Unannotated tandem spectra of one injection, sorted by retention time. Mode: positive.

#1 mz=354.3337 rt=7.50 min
97.101 <100>
109.102 <100>
331.302 <94>
319.303 <90>
336.323 <77>
354.334 <72>
111.118 <70>
313.293 <62>
212.200 <59>
118.083 <56>
153.132 <48>
123.117 <45>
133.102 <44>
301.290 <44>
83.088 <41>
147.114 <41>
315.664 <40>
95.084 <40>
183.110 <39>
217.209 <39>
163.072 <36>
195.176 <35>

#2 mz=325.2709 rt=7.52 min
325.270 <100>
285.278 <10>
149.131 <9>
185.150 <8>
111.115 <8>
229.170 <7>
267.265 <7>
177.164 <7>
257.132 <7>
125.130 <7>
109.101 <6>
169.124 <6>
154.129 <6>
197.192 <6>
291.198 <6>
323.140 <6>
269.158 <6>
125.092 <5>
212.092 <5>
121.100 <5>
317.210 <5>
211.141 <5>

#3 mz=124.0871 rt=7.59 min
124.087 <100>
101.936 <6>

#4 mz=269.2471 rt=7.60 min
99.116 <100>
111.118 <99>
115.076 <87>
111.080 <84>
97.099 <82>
251.234 <78>
167.144 <76>
186.115 <75>
161.087 <66>
227.155 <66>
134.104 <65>
83.085 <62>
153.126 <60>
209.230 <60>
185.199 <58>
234.230 <58>
227.125 <56>
183.105 <54>
95.085 <49>
109.099 <47>
213.185 <47>
96.089 <44>

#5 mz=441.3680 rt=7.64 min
441.366 <100>
219.178 <73>
424.365 <71>
263.238 <56>
161.132 <55>
185.130 <55>
424.325 <55>
191.180 <52>
93.069 <51>
123.117 <48>
421.313 <48>
423.323 <47>
423.358 <47>
133.102 <46>
135.118 <46>
217.199 <46>
407.337 <46>
233.076 <42>
239.192 <40>
169.072 <39>
405.349 <39>
149.130 <39>

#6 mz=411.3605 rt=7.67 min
411.363 <100>
395.367 <65>
211.147 <49>
163.152 <47>
165.086 <46>
219.209 <45>
175.110 <43>
215.190 <41>
121.100 <39>
237.188 <38>
186.117 <37>
129.105 <36>
157.101 <35>
181.085 <34>
409.404 <34>
139.151 <34>
311.307 <34>
107.070 <33>
91.054 <33>
165.163 <33>
223.096 <33>
253.253 <33>

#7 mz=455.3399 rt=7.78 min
455.336 <100>
95.086 <17>
453.334 <17>
311.294 <15>
326.279 <14>
437.340 <14>
121.069 <13>
127.075 <12>
438.354 <12>
109.064 <12>
191.144 <12>
421.360 <11>
293.284 <10>
395.338 <10>
439.442 <9>
375.349 <9>
135.131 <8>
140.148 <8>
213.159 <8>
427.355 <8>
439.361 <8>
211.182 <8>

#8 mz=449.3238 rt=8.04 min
449.323 <100>
447.300 <12>
447.396 <10>
105.069 <10>
447.366 <9>
175.078 <9>
173.113 <8>
334.115 <8>
406.338 <8>
93.069 <8>
303.227 <8>
97.101 <8>
135.114 <8>
257.199 <8>
279.235 <8>
87.091 <8>
143.096 <7>
219.210 <7>
180.110 <7>
431.360 <7>
139.112 <7>
192.190 <7>

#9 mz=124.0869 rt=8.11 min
124.089 <100>
84.927 <5>
84.044 <4>
107.060 <3>

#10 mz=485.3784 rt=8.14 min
485.379 <100>
483.343 <10>
209.120 <10>
151.132 <8>
89.060 <7>
273.268 <7>
143.108 <7>
266.296 <7>
129.069 <7>
442.309 <7>
123.117 <6>
302.167 <6>
109.106 <6>
261.104 <6>
123.049 <6>
352.320 <6>
465.356 <6>
172.037 <6>
167.180 <5>
443.346 <5>
173.097 <5>
254.100 <5>

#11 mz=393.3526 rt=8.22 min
199.151 <100>
393.353 <71>
159.117 <68>
173.142 <68>
375.340 <60>
255.207 <57>
377.324 <57>
147.113 <43>
205.109 <41>
125.129 <40>
131.090 <37>
177.163 <36>
263.242 <36>
349.192 <36>
137.105 <35>
111.041 <34>
133.102 <34>
161.138 <34>
363.741 <34>
157.101 <33>
185.107 <33>
333.305 <33>

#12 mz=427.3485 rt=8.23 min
427.352 <100>
161.080 <37>
143.070 <35>
325.292 <31>
159.129 <30>
425.387 <27>
182.111 <25>
353.326 <24>
185.109 <23>
127.079 <23>
113.062 <23>
387.278 <22>
425.277 <22>
384.360 <21>
410.452 <20>
235.205 <20>
157.100 <20>
267.265 <20>
121.107 <19>
222.137 <19>
225.167 <19>
309.293 <19>

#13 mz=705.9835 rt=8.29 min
703.514 <100>
459.322 <56>
133.086 <48>
261.111 <47>
117.098 <44>
704.014 <44>
703.478 <41>
703.468 <40>
365.137 <37>
702.523 <34>
225.108 <32>
210.120 <32>
669.494 <32>
153.102 <31>
151.114 <29>
166.089 <29>
297.238 <28>
233.170 <27>
95.049 <27>
142.092 <27>
98.109 <26>
215.100 <26>

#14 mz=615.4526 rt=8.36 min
613.465 <100>
317.168 <92>
613.413 <80>
133.092 <71>
609.421 <66>
173.132 <59>
397.379 <56>
606.944 <56>
329.235 <48>
281.182 <47>
333.167 <47>
177.109 <45>
144.077 <44>
85.101 <43>
109.062 <40>
341.349 <40>
597.527 <40>
315.175 <39>
215.129 <38>
309.286 <38>
514.379 <38>
171.088 <37>

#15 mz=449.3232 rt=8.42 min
449.323 <100>
447.323 <23>
415.353 <16>
126.104 <15>
247.244 <14>
321.106 <14>
233.972 <13>
411.391 <13>
432.367 <13>
97.103 <12>
149.101 <12>
175.107 <12>
99.083 <12>
249.148 <12>
101.061 <12>
155.019 <12>
229.071 <12>
434.358 <12>
361.322 <11>
231.213 <11>
409.329 <11>
153.094 <11>

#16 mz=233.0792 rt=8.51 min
233.080 <100>
172.097 <15>
130.085 <10>
158.079 <9>
193.120 <8>
173.099 <7>
107.060 <7>
101.069 <7>
87.064 <6>
87.043 <5>
207.125 <5>
212.096 <5>
216.116 <5>
190.101 <2>
206.230 <1>

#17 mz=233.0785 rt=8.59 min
233.080 <100>
172.098 <24>
153.092 <16>
216.137 <14>
223.010 <13>
190.107 <11>
105.047 <10>
130.083 <9>
87.045 <8>
191.092 <8>
123.077 <7>
174.106 <5>
216.994 <2>

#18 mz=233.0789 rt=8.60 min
233.078 <100>
172.099 <26>
173.098 <26>
176.077 <14>
189.139 <12>
175.094 <11>
87.044 <10>
159.188 <8>
216.081 <6>
217.105 <1>
185.895 <1>

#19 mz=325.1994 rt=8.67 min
325.200 <100>
285.276 <10>
209.150 <7>
147.117 <7>
115.086 <6>
307.125 <6>
282.314 <6>
286.276 <6>
323.144 <6>
85.062 <6>
267.153 <6>
129.125 <6>
261.181 <6>
171.095 <5>
271.204 <5>
113.130 <5>
183.103 <5>
200.084 <5>
299.081 <5>
125.137 <5>
267.284 <5>
123.106 <5>

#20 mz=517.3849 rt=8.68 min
517.387 <100>
261.147 <72>
515.369 <37>
514.414 <31>
515.412 <16>
233.118 <9>
235.132 <9>
236.136 <8>
487.851 <7>
479.407 <7>
95.051 <6>
125.022 <6>
375.286 <6>
129.084 <6>
212.168 <6>
233.082 <6>
299.253 <6>
202.125 <5>
338.267 <5>
391.212 <5>
223.171 <5>
252.161 <5>

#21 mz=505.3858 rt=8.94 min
505.385 <100>
503.359 <22>
267.152 <20>
235.132 <12>
223.130 <11>
159.118 <10>
309.184 <10>
413.932 <10>
196.108 <10>
197.111 <10>
486.298 <10>
503.454 <10>
500.843 <9>
489.429 <9>
186.109 <9>
435.188 <9>
221.115 <8>
275.111 <8>
353.313 <8>
373.213 <8>
171.150 <8>
365.131 <8>

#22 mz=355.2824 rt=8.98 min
355.281 <100>
353.346 <15>
196.182 <13>
113.138 <13>
320.249 <13>
324.210 <13>
121.065 <12>
271.269 <12>
233.045 <12>
124.953 <11>
158.076 <11>
353.380 <11>
197.122 <11>
336.322 <11>
232.157 <10>
247.247 <10>
239.130 <10>
93.074 <10>
200.993 <10>
212.130 <9>
184.059 <9>
285.130 <9>

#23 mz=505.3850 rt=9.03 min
505.386 <100>
503.372 <15>
339.328 <5>
488.743 <4>
376.373 <4>
227.194 <4>
147.122 <4>
233.124 <4>
255.280 <4>
269.109 <4>
336.324 <3>
487.390 <3>
503.507 <3>
220.106 <3>
461.803 <3>
181.087 <3>
377.191 <3>
166.135 <3>
208.127 <3>
231.990 <3>
188.116 <3>
263.130 <3>

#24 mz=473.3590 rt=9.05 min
473.359 <100>
191.105 <18>
471.343 <18>
252.281 <15>
471.336 <15>
175.118 <14>
344.120 <13>
355.143 <12>
161.139 <12>
159.120 <11>
153.089 <11>
141.092 <11>
414.656 <10>
429.371 <10>
470.508 <10>
99.052 <10>
299.167 <10>
360.264 <10>
411.351 <10>
395.407 <9>
180.134 <9>
261.114 <9>

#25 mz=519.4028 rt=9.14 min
519.402 <100>
235.130 <61>
517.389 <31>
236.132 <15>
201.135 <6>
405.902 <6>
236.161 <5>
516.373 <5>
193.128 <5>
109.106 <5>
133.107 <5>
234.121 <5>
171.017 <5>
502.410 <4>
221.113 <4>
242.141 <4>
281.134 <4>
437.310 <4>
172.092 <4>
365.188 <4>
447.252 <4>
173.132 <4>

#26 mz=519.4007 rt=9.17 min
235.131 <100>
519.402 <89>
517.384 <41>
236.134 <21>
233.115 <10>
237.147 <9>
167.106 <9>
188.059 <9>
179.148 <8>
227.210 <8>
234.115 <8>
209.121 <7>
103.071 <7>
349.084 <7>
122.102 <7>
117.073 <6>
203.064 <6>
337.112 <6>
191.114 <6>
231.047 <6>
447.294 <6>
121.105 <6>

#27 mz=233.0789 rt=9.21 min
233.080 <100>
172.096 <24>
173.098 <15>
87.043 <11>
158.084 <9>
189.126 <8>
210.097 <7>
190.911 <7>
130.089 <7>
150.061 <7>
163.123 <7>
175.065 <6>
187.128 <5>
192.118 <2>

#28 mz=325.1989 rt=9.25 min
325.200 <100>
269.137 <9>
323.137 <7>
285.267 <6>
266.117 <5>
291.150 <5>
142.165 <4>
266.162 <4>
251.129 <4>
154.097 <4>
224.091 <4>
281.255 <4>
307.190 <4>
209.115 <4>
284.180 <4>
211.176 <4>
193.076 <3>
323.183 <3>
282.283 <3>
292.200 <3>
254.106 <3>
264.989 <3>

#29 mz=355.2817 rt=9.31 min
355.282 <100>
353.077 <16>
353.353 <14>
353.253 <13>
202.051 <12>
169.103 <11>
282.063 <11>
183.124 <9>
353.211 <9>
353.299 <9>
163.003 <8>
87.041 <8>
352.148 <8>
200.021 <8>
239.158 <7>
125.084 <7>
284.180 <7>
311.169 <7>
198.229 <6>
335.209 <6>
234.173 <6>
311.296 <6>

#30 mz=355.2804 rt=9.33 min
355.282 <100>
353.352 <34>
338.341 <16>
295.130 <11>
114.089 <10>
133.086 <10>
193.125 <9>
303.235 <9>
336.302 <9>
292.077 <9>
158.081 <8>
353.257 <8>
217.847 <8>
338.384 <8>
195.206 <7>
310.311 <7>
311.163 <7>
127.118 <7>
254.119 <7>
305.358 <7>
214.110 <7>
317.206 <6>

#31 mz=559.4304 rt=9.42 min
275.162 <100>
559.434 <66>
276.165 <20>
557.417 <12>
275.203 <7>
159.119 <7>
273.198 <6>
90.978 <6>
343.250 <6>
316.728 <6>
151.115 <5>
277.185 <5>
243.072 <5>
115.075 <5>
261.145 <5>
125.095 <5>
495.401 <5>
275.731 <5>
276.206 <5>
83.061 <5>
99.084 <5>
249.160 <5>

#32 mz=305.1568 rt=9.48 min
305.156 <100>
242.896 <12>
169.121 <12>
303.148 <11>
89.022 <11>
190.984 <11>
181.141 <11>
268.822 <10>
191.901 <9>
213.092 <9>
143.015 <9>
165.094 <9>
269.210 <9>
157.100 <8>
161.060 <8>
286.902 <8>
247.113 <8>
276.104 <8>
127.109 <7>
138.903 <7>
268.203 <7>
218.128 <7>

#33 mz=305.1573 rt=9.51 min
305.158 <100>
113.132 <16>
289.220 <12>
303.144 <11>
89.062 <10>
174.112 <10>
271.296 <10>
265.103 <9>
200.129 <9>
249.111 <8>
285.903 <8>
191.917 <8>
243.920 <8>
260.129 <8>
303.170 <7>
303.100 <7>
263.045 <6>
302.077 <5>
303.215 <5>
201.142 <3>
303.371 <3>

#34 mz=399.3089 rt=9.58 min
399.308 <100>
397.350 <19>
296.294 <17>
163.118 <12>
397.307 <12>
265.106 <11>
361.322 <11>
315.149 <10>
351.283 <10>
184.885 <9>
118.085 <9>
163.143 <9>
261.114 <9>
287.215 <8>
397.181 <8>
397.387 <8>
186.139 <8>
175.113 <7>
228.040 <7>
134.111 <7>
163.001 <7>
172.097 <7>

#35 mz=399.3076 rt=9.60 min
399.311 <100>
397.343 <20>
397.286 <11>
137.105 <9>
397.250 <9>
270.243 <8>
311.135 <8>
315.156 <8>
175.013 <8>
190.908 <7>
261.114 <7>
161.095 <7>
139.140 <7>
285.238 <7>
290.083 <6>
381.261 <6>
282.277 <6>
297.289 <6>
352.832 <6>
254.094 <6>
315.185 <6>
380.341 <6>

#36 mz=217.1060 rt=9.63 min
217.104 <100>
158.080 <15>
171.095 <14>
172.099 <13>
175.102 <12>
189.135 <11>
174.072 <10>
202.108 <9>
80.947 <8>
177.110 <8>
189.203 <2>

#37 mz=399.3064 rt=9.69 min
399.307 <100>
397.351 <17>
335.180 <10>
92.984 <9>
172.097 <9>
254.154 <9>
339.126 <8>
254.101 <8>
207.213 <8>
397.414 <8>
190.902 <7>
198.061 <7>
241.192 <7>
355.289 <7>
325.320 <7>
222.075 <7>
264.986 <7>
101.073 <6>
133.081 <6>
199.154 <6>
210.131 <6>
220.224 <6>

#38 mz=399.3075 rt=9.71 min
399.305 <100>
397.344 <21>
397.284 <15>
264.989 <13>
296.295 <12>
129.109 <12>
95.068 <11>
397.224 <11>
302.062 <11>
397.430 <11>
319.789 <11>
175.108 <10>
289.085 <10>
251.142 <10>
175.144 <10>
267.130 <9>
197.136 <9>
217.108 <9>
266.101 <8>
324.131 <8>
135.003 <8>
254.104 <8>

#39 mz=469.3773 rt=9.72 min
469.376 <100>
467.408 <44>
467.251 <32>
261.112 <31>
277.152 <28>
288.169 <23>
287.171 <22>
313.168 <21>
189.061 <20>
371.157 <19>
110.071 <18>
340.339 <17>
287.211 <17>
233.078 <17>
298.987 <16>
129.105 <16>
434.072 <16>
147.100 <16>
337.117 <16>
180.990 <15>
223.089 <15>
301.061 <15>

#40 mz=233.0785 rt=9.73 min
233.079 <100>
172.095 <10>
97.038 <6>
87.041 <4>
217.137 <4>
116.062 <4>
190.901 <4>
138.091 <4>
173.097 <4>
191.095 <4>
171.904 <4>
175.089 <4>
215.129 <4>
176.130 <3>
96.921 <3>
186.891 <3>
91.056 <3>
207.019 <3>
212.803 <3>
231.161 <3>
216.078 <2>
99.060 <2>

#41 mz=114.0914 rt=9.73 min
114.092 <100>
114.119 <11>
113.945 <10>
113.104 <7>
114.028 <6>

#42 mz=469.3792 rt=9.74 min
469.378 <100>
467.408 <24>
287.176 <21>
163.077 <13>
466.539 <12>
285.190 <12>
186.114 <11>
253.872 <11>
379.171 <10>
466.373 <10>
423.255 <9>
129.084 <9>
129.100 <9>
467.555 <9>
254.110 <9>
267.163 <9>
177.115 <8>
285.224 <8>
379.388 <8>
300.986 <7>
325.210 <7>
337.098 <7>

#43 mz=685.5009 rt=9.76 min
401.230 <100>
685.500 <75>
402.233 <17>
683.482 <13>
399.210 <9>
403.234 <7>
176.143 <7>
681.549 <7>
447.287 <7>
682.124 <6>
583.895 <6>
116.086 <6>
204.154 <6>
311.732 <5>
330.245 <5>
629.764 <5>
165.131 <5>
389.246 <5>
174.065 <5>
438.313 <5>
628.417 <5>
128.981 <5>

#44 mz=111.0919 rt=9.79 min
111.092 <100>
93.069 <13>

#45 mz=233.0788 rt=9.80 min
233.079 <100>
172.098 <19>
87.043 <12>
191.097 <4>
103.057 <4>
174.125 <4>
165.130 <4>
190.905 <4>
231.134 <3>
130.091 <3>
174.101 <3>
140.843 <3>
175.092 <3>
220.998 <3>
162.093 <3>
187.122 <3>
192.902 <3>
217.135 <2>
194.088 <2>
149.089 <2>
188.124 <1>
166.128 <1>

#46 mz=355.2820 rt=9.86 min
355.282 <100>
353.352 <17>
338.402 <11>
202.229 <11>
232.132 <10>
312.180 <9>
353.210 <9>
258.096 <9>
264.261 <8>
124.078 <8>
148.923 <8>
266.283 <8>
319.206 <8>
310.332 <7>
353.279 <7>
327.331 <7>
351.860 <7>
240.917 <7>
132.987 <7>
286.982 <6>
133.129 <6>
185.161 <6>

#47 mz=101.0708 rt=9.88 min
101.071 <100>
100.949 <16>
101.273 <13>

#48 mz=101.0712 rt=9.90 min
101.071 <100>
75.784 <16>
82.934 <12>

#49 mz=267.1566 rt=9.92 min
267.157 <100>
172.098 <19>
186.114 <18>
249.141 <11>
227.149 <9>
173.142 <7>
101.060 <7>
119.089 <6>
182.167 <6>
167.080 <6>
87.041 <6>
158.967 <6>
211.112 <6>
132.994 <5>
208.127 <5>
228.103 <5>
249.158 <5>
243.194 <5>
83.086 <5>
161.108 <5>
149.021 <4>
194.077 <4>

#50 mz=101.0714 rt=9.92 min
101.071 <100>
101.108 <17>
101.087 <17>
100.012 <4>

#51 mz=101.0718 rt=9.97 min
101.072 <100>
98.008 <22>
90.001 <18>
79.995 <15>
97.951 <13>
88.027 <12>

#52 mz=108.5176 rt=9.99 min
98.014 <100>
100.022 <19>
96.010 <18>
91.008 <16>
88.027 <15>
97.013 <15>
87.003 <14>
95.064 <13>
89.007 <12>
86.006 <11>
101.051 <7>
90.115 <6>
83.077 <4>

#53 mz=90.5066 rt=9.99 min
88.023 <100>
79.018 <86>
88.004 <35>
87.004 <32>
89.002 <21>
79.000 <20>
77.997 <13>

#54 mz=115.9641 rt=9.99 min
115.964 <100>
74.938 <21>
94.013 <14>
92.947 <13>
98.963 <12>
103.900 <12>
96.081 <10>
97.980 <10>
98.947 <9>
110.957 <9>
97.951 <8>
106.942 <8>
113.962 <8>
102.936 <4>

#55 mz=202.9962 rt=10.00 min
133.973 <100>
179.091 <98>
158.984 <84>
160.993 <83>
132.971 <81>
172.087 <81>
151.985 <78>
118.035 <74>
179.984 <74>
178.979 <73>
162.999 <71>
184.099 <70>
170.105 <69>
95.058 <67>
164.068 <67>
177.101 <66>
113.095 <65>
144.110 <65>
184.982 <65>
157.988 <63>
170.087 <63>
145.079 <60>

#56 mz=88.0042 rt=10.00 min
86.007 <100>
77.998 <82>
79.995 <70>
88.006 <63>
79.016 <44>
86.028 <40>
78.997 <16>

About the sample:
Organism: Homo sapiens
Mass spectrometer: maXis (Bruker Daltonics maXis series)
Preparation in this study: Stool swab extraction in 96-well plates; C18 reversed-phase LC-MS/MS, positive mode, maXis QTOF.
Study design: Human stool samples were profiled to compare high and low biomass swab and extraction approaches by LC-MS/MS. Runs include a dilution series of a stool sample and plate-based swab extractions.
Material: human stool
Study: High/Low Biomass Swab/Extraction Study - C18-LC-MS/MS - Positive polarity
